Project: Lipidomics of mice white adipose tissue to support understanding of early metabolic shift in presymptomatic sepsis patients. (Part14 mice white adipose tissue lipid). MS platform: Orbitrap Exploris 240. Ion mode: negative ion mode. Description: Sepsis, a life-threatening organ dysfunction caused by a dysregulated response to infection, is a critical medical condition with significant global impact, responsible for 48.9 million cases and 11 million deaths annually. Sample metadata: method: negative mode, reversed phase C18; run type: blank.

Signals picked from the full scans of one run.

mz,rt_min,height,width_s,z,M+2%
315.877,20.64,3.5e4,26,-,-
554.891,20.64,3.0e4,26,-,-
828.764,20.64,2.9e4,8,-,-
417.899,20.64,2.8e4,34,-,-
344.135,20.64,2.6e4,7,-,-
452.002,20.64,2.6e4,17,-,-
868.792,20.64,2.3e4,6,-,-
789.790,20.65,3.5e4,74,-,-
864.802,20.65,3.3e4,12,-,-
381.868,20.65,3.1e4,24,-,-
447.919,20.65,2.6e4,4,-,-
478.390,20.66,4.3e4,26,-,-
844.801,20.66,4.2e4,21,-,-
224.028,20.66,3.6e4,17,-,-
274.982,20.66,3.4e4,22,-,-
390.880,20.66,3.3e4,60,-,-
325.906,20.67,5.2e4,22,-,-
456.132,20.67,3.5e4,23,-,-
364.939,20.67,3.4e4,14,-,-
515.131,20.68,4.4e4,80,-,-
486.903,20.68,3.3e4,9,-,-
747.805,20.69,4.4e4,44,-,-
728.827,20.69,4.4e4,20,-,-
912.789,20.69,3.2e4,7,-,-
709.842,20.69,2.4e4,5,-,-
418.915,20.70,4.3e4,28,-,-
576.864,20.70,3.9e4,34,-,-
883.782,20.70,3.7e4,15,-,-
342.969,20.70,3.4e4,21,-,-
353.200,20.70,3.0e4,37,-,-
606.195,20.70,2.8e4,11,-,-
230.900,20.71,4.8e4,96,-,-
657.828,20.71,2.9e4,11,-,-
301.863,20.71,2.5e4,3,-,-
520.872,20.72,3.1e4,62,-,-
805.195,20.72,3.0e4,11,-,-
431.930,20.72,2.3e4,7,-,-
664.828,20.72,2.3e4,5,-,-
617.226,20.73,3.4e4,24,-,-
383.143,20.73,3.1e4,11,-,-
